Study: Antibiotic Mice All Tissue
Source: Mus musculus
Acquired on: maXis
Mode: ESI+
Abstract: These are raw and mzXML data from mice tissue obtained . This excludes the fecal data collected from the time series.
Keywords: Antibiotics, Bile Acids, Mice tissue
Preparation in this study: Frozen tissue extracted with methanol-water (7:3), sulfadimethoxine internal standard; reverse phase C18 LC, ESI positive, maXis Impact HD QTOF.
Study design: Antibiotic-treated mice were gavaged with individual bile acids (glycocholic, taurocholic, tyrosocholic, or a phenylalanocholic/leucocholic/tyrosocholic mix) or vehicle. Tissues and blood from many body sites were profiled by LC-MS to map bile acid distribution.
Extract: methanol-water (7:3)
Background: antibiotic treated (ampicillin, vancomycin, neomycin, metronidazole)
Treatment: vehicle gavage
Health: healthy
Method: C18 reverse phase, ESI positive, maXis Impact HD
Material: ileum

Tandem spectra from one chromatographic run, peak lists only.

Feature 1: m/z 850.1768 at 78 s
136.078 : 37
229.154 : 1000
230.141 : 130
230.162 : 113
233.147 : 101
419.086 : 49
579.512 : 39
584.110 : 40
608.849 : 43
630.789 : 45
677.586 : 47
709.418 : 49
712.289 : 39
715.296 : 37

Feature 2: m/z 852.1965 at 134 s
86.098 : 270
116.066 : 144
138.032 : 38
138.051 : 42
168.062 : 70
175.084 : 39
185.164 : 51
187.170 : 42
204.082 : 152
229.154 : 1000
230.158 : 156
231.169 : 594
232.170 : 43
233.147 : 96
274.095 : 58
298.096 : 43
326.156 : 42
366.137 : 111
382.176 : 38
388.089 : 49
411.060 : 42
418.082 : 36
513.062 : 41
570.197 : 38
622.023 : 310
635.204 : 36
652.250 : 40
807.031 : 41

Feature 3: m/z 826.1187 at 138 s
146.056 : 23
188.067 : 577
189.070 : 56
205.093 : 238
206.097 : 25
622.023 : 1000
623.023 : 139
624.029 : 25

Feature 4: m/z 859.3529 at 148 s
126.052 : 49
138.057 : 103
145.046 : 62
163.060 : 407
168.067 : 116
173.094 : 106
186.076 : 173
204.085 : 1000
205.091 : 168
274.087 : 189
274.140 : 52
292.100 : 136
293.099 : 61
325.116 : 105
366.136 : 513
367.139 : 75
368.155 : 53
454.203 : 48
455.213 : 62
502.273 : 79
528.190 : 131
532.261 : 76
532.293 : 57
533.269 : 53
535.255 : 67
690.222 : 66
704.342 : 470
705.353 : 83

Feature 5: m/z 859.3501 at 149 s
126.051 : 56
138.053 : 53
145.050 : 134
163.060 : 310
168.059 : 75
173.091 : 101
186.077 : 93
204.085 : 1000
205.091 : 139
274.088 : 74
274.138 : 44
292.102 : 78
293.102 : 44
325.110 : 101
366.135 : 366
367.143 : 76
454.225 : 112
454.712 : 51
528.193 : 100
529.188 : 44
532.252 : 87
535.247 : 76
657.221 : 49
690.238 : 119
697.790 : 67
704.345 : 516
705.342 : 203
852.292 : 62

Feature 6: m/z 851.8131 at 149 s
116.070 : 83
138.054 : 25
163.055 : 29
168.063 : 48
179.035 : 22
204.084 : 282
229.152 : 1000
230.159 : 134
231.116 : 22
231.169 : 307
233.149 : 21
256.075 : 34
274.089 : 358
275.093 : 83
292.101 : 225
293.104 : 38
366.137 : 257
367.098 : 22
367.138 : 37
528.175 : 24
529.180 : 29
622.024 : 50
623.032 : 28
657.232 : 78

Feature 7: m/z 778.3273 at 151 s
126.052 : 47
145.049 : 84
163.056 : 443
164.062 : 46
168.066 : 95
173.090 : 256
186.075 : 93
188.074 : 51
204.085 : 1000
205.088 : 155
222.098 : 52
274.141 : 83
366.140 : 215
367.136 : 57
391.223 : 65
431.215 : 108
454.726 : 54
501.263 : 92
502.265 : 44
528.192 : 43
532.259 : 59
533.263 : 54
704.347 : 214
705.365 : 122
706.352 : 48
775.383 : 59
775.426 : 76
776.390 : 45

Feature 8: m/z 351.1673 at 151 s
96.044 : 42
97.087 : 47
109.080 : 42
111.095 : 41
116.071 : 98
120.083 : 1000
121.069 : 46
129.052 : 42
131.092 : 41
136.076 : 116
141.070 : 47
148.038 : 54
154.093 : 47
158.099 : 56
162.056 : 42
170.088 : 54
172.066 : 52
177.102 : 179
178.132 : 50
179.117 : 48
196.062 : 51
203.055 : 41
209.105 : 48
215.147 : 58
219.108 : 80
276.128 : 43
292.100 : 41
334.145 : 45

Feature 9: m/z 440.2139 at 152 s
110.071 : 704
143.118 : 536
144.122 : 100
156.079 : 107
162.103 : 115
171.113 : 353
175.119 : 104
177.054 : 136
190.093 : 92
199.107 : 248
215.135 : 99
217.118 : 1000
218.120 : 109
221.104 : 310
227.100 : 175
235.118 : 209
239.112 : 181
249.098 : 145
267.109 : 400
336.161 : 93
350.147 : 86
354.178 : 191
355.173 : 119
355.661 : 133
356.145 : 365
378.137 : 175
396.147 : 472
424.146 : 334

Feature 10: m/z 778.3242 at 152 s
126.054 : 59
127.040 : 68
138.051 : 39
145.048 : 62
163.061 : 261
164.065 : 57
168.065 : 103
173.092 : 400
174.091 : 58
186.079 : 90
204.084 : 1000
205.091 : 71
229.079 : 38
274.138 : 141
325.122 : 48
329.182 : 80
366.140 : 159
367.135 : 78
431.217 : 73
432.219 : 51
454.721 : 42
501.272 : 105
502.263 : 37
528.198 : 97
532.263 : 91
704.343 : 426
705.346 : 117
775.392 : 97

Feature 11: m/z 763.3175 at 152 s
126.058 : 69
127.042 : 84
136.063 : 77
138.053 : 70
145.047 : 149
163.062 : 353
168.065 : 156
173.091 : 311
186.079 : 118
204.085 : 1000
205.085 : 163
259.082 : 53
274.130 : 83
295.100 : 65
329.177 : 55
332.138 : 165
366.141 : 258
431.211 : 116
501.271 : 66
528.190 : 137
532.270 : 142
622.020 : 63
704.346 : 335
705.345 : 171
735.335 : 86
760.349 : 51
760.414 : 125
761.420 : 101

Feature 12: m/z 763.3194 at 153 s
127.040 : 74
138.051 : 64
145.051 : 94
163.057 : 231
168.066 : 156
173.091 : 181
186.070 : 73
187.087 : 64
204.086 : 1000
205.083 : 67
213.114 : 67
274.145 : 125
332.145 : 79
333.144 : 62
366.136 : 116
417.248 : 58
429.194 : 59
432.203 : 86
454.210 : 57
478.224 : 61
501.268 : 82
532.255 : 129
704.358 : 238
705.361 : 205
760.365 : 87
760.435 : 57
761.350 : 107
761.433 : 144

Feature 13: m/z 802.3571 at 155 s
86.087 : 113
185.093 : 260
204.084 : 131
213.089 : 339
213.122 : 114
231.104 : 101
242.146 : 124
308.160 : 102
326.170 : 347
327.175 : 194
332.111 : 105
343.194 : 175
349.144 : 231
442.166 : 215
454.234 : 551
455.226 : 194
459.194 : 272
460.171 : 153
477.200 : 410
478.192 : 101
503.285 : 100
523.252 : 127
541.242 : 98
568.275 : 309
569.282 : 131
669.327 : 124
784.320 : 101
802.356 : 1000

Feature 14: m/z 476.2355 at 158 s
118.090 : 43
120.045 : 51
132.045 : 113
134.059 : 41
140.071 : 46
147.112 : 46
183.110 : 79
187.145 : 34
194.063 : 66
201.120 : 113
213.082 : 39
215.101 : 72
229.114 : 94
231.095 : 44
242.081 : 53
244.107 : 43
257.098 : 34
259.115 : 165
284.113 : 156
285.108 : 67
302.124 : 232
303.127 : 76
327.120 : 456
328.124 : 67
329.130 : 39
345.129 : 1000
346.131 : 249
347.138 : 64

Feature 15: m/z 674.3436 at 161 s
102.054 : 87
188.099 : 88
198.138 : 88
199.074 : 102
201.119 : 94
204.084 : 96
213.129 : 104
216.096 : 1000
217.118 : 116
228.133 : 120
229.107 : 90
230.078 : 91
243.107 : 300
244.081 : 94
246.147 : 130
279.148 : 94
285.130 : 85
286.082 : 101
286.146 : 119
298.145 : 99
315.169 : 193
329.125 : 86
342.177 : 232
343.169 : 132
354.173 : 91
360.188 : 140
459.264 : 134
528.264 : 87

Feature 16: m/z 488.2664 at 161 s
136.069 : 201
155.081 : 360
161.059 : 382
162.070 : 152
171.075 : 141
187.074 : 149
187.107 : 802
189.086 : 252
193.086 : 1000
197.127 : 149
199.071 : 145
199.111 : 167
201.125 : 274
203.102 : 183
211.142 : 178
217.081 : 341
217.118 : 169
228.133 : 206
231.094 : 159
235.142 : 326
243.131 : 197
260.160 : 255
262.148 : 154
274.105 : 171
284.123 : 436
288.157 : 267
340.161 : 142
486.262 : 391

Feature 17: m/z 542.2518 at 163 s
129.067 : 67
129.098 : 72
136.077 : 113
147.112 : 59
155.075 : 51
184.064 : 50
187.072 : 50
187.103 : 57
189.086 : 78
203.108 : 115
212.100 : 66
213.123 : 71
215.133 : 61
217.083 : 90
223.107 : 1000
224.115 : 136
226.120 : 70
228.114 : 50
228.137 : 68
234.143 : 162
235.145 : 87
243.130 : 56
244.131 : 65
251.100 : 377
253.108 : 60
293.113 : 56
345.174 : 54
373.136 : 56

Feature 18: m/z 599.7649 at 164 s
136.074 : 1000
137.078 : 79
147.115 : 62
156.075 : 70
175.065 : 102
188.070 : 56
203.065 : 184
205.102 : 54
213.122 : 71
223.101 : 69
234.143 : 132
235.144 : 291
263.140 : 97
316.111 : 68
320.121 : 112
338.135 : 98
348.061 : 63
348.116 : 609
349.123 : 109
366.128 : 425
367.135 : 120
373.139 : 74
407.229 : 54
433.242 : 101
438.233 : 67
465.196 : 219
562.279 : 73
597.275 : 62

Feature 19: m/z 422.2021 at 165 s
84.046 : 67
103.056 : 73
120.081 : 1000
121.077 : 68
126.060 : 60
129.068 : 75
136.079 : 129
140.068 : 65
144.081 : 90
146.057 : 119
147.113 : 63
155.085 : 65
159.081 : 88
168.065 : 66
169.089 : 111
176.099 : 63
177.102 : 125
186.059 : 81
194.081 : 82
203.102 : 124
216.093 : 95
225.114 : 61
227.099 : 72
228.133 : 68
258.145 : 70
276.131 : 99
333.101 : 85
341.162 : 67

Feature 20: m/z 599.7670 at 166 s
110.073 : 63
136.075 : 1000
137.078 : 70
145.054 : 72
157.094 : 63
175.071 : 175
187.108 : 95
203.067 : 147
213.123 : 68
229.150 : 74
234.128 : 68
235.146 : 171
251.099 : 88
255.149 : 84
320.123 : 76
338.139 : 89
344.180 : 74
348.118 : 412
349.125 : 106
357.164 : 74
366.130 : 219
367.120 : 66
378.169 : 73
384.186 : 65
465.201 : 119
481.199 : 72
499.240 : 74
562.278 : 85

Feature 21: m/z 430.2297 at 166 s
102.056 : 195
110.073 : 250
143.082 : 200
147.119 : 146
157.059 : 189
173.091 : 249
173.130 : 170
175.119 : 133
183.117 : 154
183.149 : 219
185.085 : 292
186.125 : 174
187.074 : 169
187.108 : 399
197.061 : 167
199.071 : 165
199.105 : 202
201.089 : 328
201.125 : 176
202.087 : 154
203.102 : 227
212.104 : 331
214.114 : 130
215.136 : 1000
217.116 : 143
229.120 : 245
229.153 : 782
230.154 : 179

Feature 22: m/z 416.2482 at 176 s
84.047 : 117
86.099 : 273
113.070 : 129
124.042 : 172
129.067 : 353
129.099 : 107
132.104 : 88
141.066 : 709
147.047 : 82
151.039 : 1000
152.036 : 792
153.038 : 90
157.103 : 87
158.090 : 142
165.069 : 86
169.060 : 788
169.098 : 138
170.063 : 218
175.118 : 107
182.126 : 92
183.112 : 527
186.085 : 857
187.107 : 145
195.113 : 121
201.126 : 187
215.092 : 101
231.178 : 97
240.136 : 109

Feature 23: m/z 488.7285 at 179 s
86.097 : 49
120.081 : 1000
121.085 : 99
175.118 : 106
177.102 : 141
178.099 : 45
187.071 : 44
187.108 : 78
191.116 : 123
201.122 : 48
205.098 : 112
215.135 : 50
229.118 : 57
229.148 : 44
231.120 : 47
255.142 : 219
257.125 : 66
271.135 : 43
272.117 : 79
272.173 : 64
276.131 : 324
277.135 : 46
288.077 : 71
326.178 : 43
343.207 : 330
344.212 : 45
347.170 : 42
458.234 : 118

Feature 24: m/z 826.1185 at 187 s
138.057 : 24
146.058 : 43
188.071 : 640
189.076 : 77
204.082 : 44
205.096 : 238
206.103 : 31
590.428 : 20
621.937 : 21
622.030 : 1000
623.029 : 168
624.062 : 23

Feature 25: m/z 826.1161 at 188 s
146.058 : 29
159.097 : 27
177.053 : 26
188.070 : 521
189.075 : 107
204.086 : 47
205.095 : 183
206.100 : 25
213.088 : 20
285.151 : 20
621.931 : 44
622.034 : 1000
623.037 : 127
624.046 : 20

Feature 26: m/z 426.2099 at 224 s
102.057 : 77
110.072 : 104
120.082 : 230
129.101 : 182
130.086 : 146
136.075 : 295
147.113 : 336
173.128 : 100
175.117 : 172
181.061 : 296
195.082 : 98
197.126 : 129
199.070 : 140
199.105 : 82
201.120 : 157
212.100 : 85
215.142 : 109
217.079 : 604
226.119 : 84
226.156 : 78
237.123 : 179
238.127 : 108
243.135 : 77
244.163 : 1000
245.077 : 204
245.165 : 108
265.120 : 136
343.222 : 84

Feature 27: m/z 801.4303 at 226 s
129.099 : 132
173.088 : 133
191.099 : 135
203.098 : 1000
215.135 : 167
269.150 : 192
274.132 : 401
284.160 : 135
286.175 : 255
314.167 : 176
326.169 : 341
344.181 : 241
357.214 : 302
379.196 : 131
397.201 : 409
415.205 : 662
416.216 : 228
468.237 : 276
486.242 : 759
487.246 : 129
500.297 : 170
528.292 : 670
529.283 : 163
581.336 : 254
582.318 : 212
599.333 : 860
600.339 : 231
801.433 : 188

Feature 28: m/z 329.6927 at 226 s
84.080 : 269
86.098 : 355
110.070 : 143
116.073 : 194
120.082 : 132
129.103 : 372
130.103 : 170
136.075 : 634
141.101 : 120
143.116 : 186
147.114 : 299
157.096 : 121
158.093 : 265
169.137 : 121
173.129 : 231
175.119 : 527
185.166 : 127
187.147 : 193
201.124 : 279
211.117 : 123
215.137 : 1000
216.143 : 184
218.146 : 165
221.130 : 150
229.124 : 164
229.155 : 290
234.144 : 345
244.168 : 165

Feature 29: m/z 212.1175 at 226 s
84.039 : 80
84.080 : 289
85.086 : 113
86.092 : 151
91.053 : 266
95.056 : 90
103.053 : 948
104.059 : 78
107.046 : 123
110.065 : 227
112.085 : 233
116.073 : 102
119.050 : 346
120.054 : 116
120.078 : 1000
129.096 : 110
130.082 : 250
132.078 : 99
136.077 : 223
137.081 : 87
139.089 : 88
147.044 : 145
147.109 : 88
152.083 : 99
156.072 : 104
175.120 : 182
187.095 : 86
197.105 : 163

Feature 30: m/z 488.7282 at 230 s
120.082 : 1000
121.081 : 100
126.022 : 103
130.087 : 87
147.043 : 124
147.111 : 169
175.116 : 173
177.055 : 171
177.100 : 219
191.115 : 122
201.123 : 96
203.103 : 305
205.096 : 195
215.140 : 130
219.109 : 118
226.114 : 87
229.114 : 92
231.098 : 237
243.133 : 170
245.128 : 93
246.149 : 113
255.143 : 262
261.138 : 111
272.166 : 113
276.135 : 433
343.206 : 274
458.234 : 197
462.252 : 100
